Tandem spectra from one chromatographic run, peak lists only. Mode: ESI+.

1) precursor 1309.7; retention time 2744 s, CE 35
[693.5, 39]
[710.4, 999]
[825.5, 45]
[1121.6, 69]
[1139.8, 130]
[1273.9, 85]
[1274.7, 73]
[1279.8, 52]
[1291.7, 482]
[1292.8, 443]

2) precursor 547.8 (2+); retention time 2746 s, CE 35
[440.8, 184]
[475.3, 82]
[489.2, 144]
[498.3, 999]
[533.8, 477]
[538.9, 82]
[580.3, 80]
[748.4, 77]
[977.5, 57]
[995.5, 82]

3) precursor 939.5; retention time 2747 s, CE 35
[343.2, 15]
[452.2, 20]
[601.1, 13]
[618.5, 13]
[675.5, 15]
[693.5, 19]
[710.4, 999]
[905.6, 14]
[921.9, 73]
[922.6, 266]

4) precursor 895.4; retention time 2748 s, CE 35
[552.4, 295]
[580.3, 162]
[681.4, 378]
[727.4, 162]
[750.4, 490]
[778.5, 794]
[796.3, 999]
[849.4, 214]
[867.5, 958]
[877.4, 877]

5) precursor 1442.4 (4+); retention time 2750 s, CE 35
[1255.9, 117]
[1260.6, 142]
[1297.0, 999]
[1333.2, 55]
[1369.8, 648]
[1553.3, 263]
[1558.7, 105]
[1607.3, 718]
[1704.3, 122]
[1729.0, 113]

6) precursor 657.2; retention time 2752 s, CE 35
[204.0, 490]
[291.9, 154]
[366.1, 999]
[470.3, 151]
[562.4, 174]
[571.4, 158]
[599.6, 150]
[638.1, 136]
[639.0, 195]
[647.5, 639]

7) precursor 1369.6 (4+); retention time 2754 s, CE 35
[1207.2, 59]
[1255.8, 59]
[1256.7, 58]
[1260.5, 135]
[1297.0, 648]
[1485.6, 64]
[1553.2, 271]
[1558.6, 145]
[1607.3, 999]
[1728.8, 71]

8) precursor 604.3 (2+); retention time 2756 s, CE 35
[497.3, 85]
[530.9, 51]
[540.3, 39]
[545.7, 77]
[547.8, 148]
[554.8, 999]
[581.5, 41]
[590.3, 393]
[591.0, 73]
[1108.7, 102]

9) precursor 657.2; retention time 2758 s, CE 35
[204.0, 346]
[274.1, 126]
[292.1, 114]
[366.0, 999]
[470.3, 30]
[562.3, 47]
[571.7, 30]
[581.0, 32]
[639.2, 41]
[647.8, 55]

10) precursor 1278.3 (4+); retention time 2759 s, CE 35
[1165.3, 136]
[1169.4, 281]
[1205.9, 999]
[1207.3, 187]
[1255.9, 156]
[1383.0, 80]
[1431.7, 229]
[1437.0, 212]
[1485.7, 706]
[1607.5, 92]

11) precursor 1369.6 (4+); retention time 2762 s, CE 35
[1207.2, 89]
[1255.8, 100]
[1256.6, 120]
[1260.6, 197]
[1297.1, 918]
[1504.8, 89]
[1553.4, 402]
[1558.8, 224]
[1607.5, 999]
[1729.1, 65]

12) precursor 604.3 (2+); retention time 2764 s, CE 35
[546.0, 375]
[554.7, 999]
[555.6, 569]
[569.0, 159]
[586.1, 345]
[590.3, 762]
[590.9, 796]
[628.2, 184]
[1039.9, 167]
[1109.1, 191]

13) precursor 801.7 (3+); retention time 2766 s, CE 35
[469.3, 168]
[547.9, 140]
[597.4, 108]
[724.0, 160]
[904.2, 186]
[939.5, 164]
[968.2, 386]
[1041.8, 218]
[1106.7, 89]
[1115.3, 999]

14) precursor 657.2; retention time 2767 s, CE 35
[204.1, 239]
[274.0, 200]
[366.2, 999]
[469.4, 241]
[470.4, 609]
[598.5, 285]
[600.5, 273]
[639.2, 381]
[647.4, 620]
[648.0, 357]

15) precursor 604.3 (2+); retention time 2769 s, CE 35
[433.0, 290]
[471.8, 414]
[532.3, 440]
[544.7, 341]
[547.8, 468]
[554.9, 999]
[555.7, 314]
[561.0, 335]
[586.2, 916]
[590.3, 750]

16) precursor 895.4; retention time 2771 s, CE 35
[552.3, 300]
[580.4, 171]
[681.4, 398]
[727.4, 150]
[750.4, 493]
[778.4, 738]
[796.4, 999]
[849.4, 181]
[867.5, 964]
[877.5, 935]

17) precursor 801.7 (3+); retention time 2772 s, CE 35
[469.3, 186]
[548.0, 116]
[597.4, 99]
[724.0, 166]
[904.2, 192]
[939.6, 134]
[968.2, 362]
[1041.5, 150]
[1106.8, 92]
[1115.3, 999]

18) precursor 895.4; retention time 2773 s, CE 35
[552.4, 302]
[580.3, 175]
[681.4, 350]
[727.4, 190]
[750.4, 491]
[778.3, 812]
[796.5, 999]
[849.5, 221]
[867.6, 896]
[877.5, 926]

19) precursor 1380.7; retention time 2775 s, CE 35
[710.5, 999]
[825.5, 48]
[1121.7, 53]
[1196.7, 142]
[1307.1, 204]
[1344.6, 65]
[1345.7, 197]
[1350.7, 48]
[1362.7, 528]
[1363.8, 510]

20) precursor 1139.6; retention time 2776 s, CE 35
[452.2, 33]
[693.4, 36]
[710.5, 999]
[825.4, 47]
[922.6, 42]
[1104.6, 55]
[1105.7, 31]
[1109.6, 77]
[1121.8, 194]
[1122.7, 332]

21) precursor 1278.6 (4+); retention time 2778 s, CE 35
[1165.2, 165]
[1169.2, 267]
[1205.8, 999]
[1206.6, 103]
[1207.2, 118]
[1255.8, 111]
[1382.9, 126]
[1431.6, 332]
[1436.9, 134]
[1485.6, 740]

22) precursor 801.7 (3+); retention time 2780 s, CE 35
[469.3, 173]
[548.0, 118]
[597.4, 102]
[724.1, 128]
[904.1, 183]
[939.5, 119]
[968.2, 332]
[1041.5, 119]
[1042.2, 77]
[1115.3, 999]

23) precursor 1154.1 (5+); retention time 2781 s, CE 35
[812.8, 277]
[1004.3, 510]
[1040.8, 300]
[1057.7, 376]
[1090.8, 331]
[1134.1, 466]
[1136.7, 999]
[1137.7, 942]
[1138.7, 304]
[1328.5, 281]

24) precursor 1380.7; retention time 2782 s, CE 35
[710.4, 999]
[922.5, 51]
[1121.7, 63]
[1196.7, 159]
[1270.8, 47]
[1307.3, 220]
[1345.0, 92]
[1345.8, 223]
[1362.8, 463]
[1363.8, 521]

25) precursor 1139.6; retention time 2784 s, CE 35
[675.4, 30]
[676.4, 28]
[693.5, 32]
[710.5, 999]
[825.5, 46]
[922.6, 38]
[1104.6, 55]
[1109.7, 77]
[1121.8, 167]
[1122.7, 286]

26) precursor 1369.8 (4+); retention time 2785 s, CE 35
[1207.3, 73]
[1255.7, 117]
[1256.6, 153]
[1260.7, 200]
[1297.2, 939]
[1504.8, 118]
[1553.4, 405]
[1558.8, 243]
[1606.9, 98]
[1607.5, 999]

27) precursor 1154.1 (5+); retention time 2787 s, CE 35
[668.4, 382]
[764.2, 416]
[983.7, 447]
[987.6, 439]
[1073.4, 397]
[1093.5, 372]
[1113.1, 513]
[1136.2, 982]
[1136.9, 999]
[1142.0, 382]

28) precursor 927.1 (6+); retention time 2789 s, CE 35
[758.5, 315]
[858.5, 285]
[882.2, 265]
[903.9, 999]
[968.5, 355]
[1129.7, 420]
[1144.4, 503]
[1157.9, 261]
[1179.5, 355]
[1201.3, 502]

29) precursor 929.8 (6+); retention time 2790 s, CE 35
[758.5, 879]
[882.2, 483]
[903.5, 579]
[907.1, 854]
[960.7, 439]
[1133.5, 538]
[1138.4, 596]
[1144.3, 573]
[1200.7, 649]
[1205.2, 999]

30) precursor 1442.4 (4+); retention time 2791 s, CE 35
[1256.2, 155]
[1260.7, 166]
[1297.2, 999]
[1333.4, 67]
[1369.9, 624]
[1553.4, 214]
[1558.8, 93]
[1607.5, 749]
[1704.5, 136]
[1729.3, 80]

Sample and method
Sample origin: Homo sapiens
Instrument: Thermo LTQ XL
Study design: In-gel proteomic characterization of pooled exercise-induced sweat to deepen coverage of the sweat protein content. Pooled sweat was separated on two SDS-PAGE gels with different loading (peptide-based vs protein-based), and gel slices were analysed.
Run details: treatment: exercise on treadmill; method: gel loaded with 2ug_Protein; material: sweat; fraction: gel slice E; chromatography: Reversed phase; Easy-Spray PepMap 50µm x 150µm, 100Å, 2µm
Project: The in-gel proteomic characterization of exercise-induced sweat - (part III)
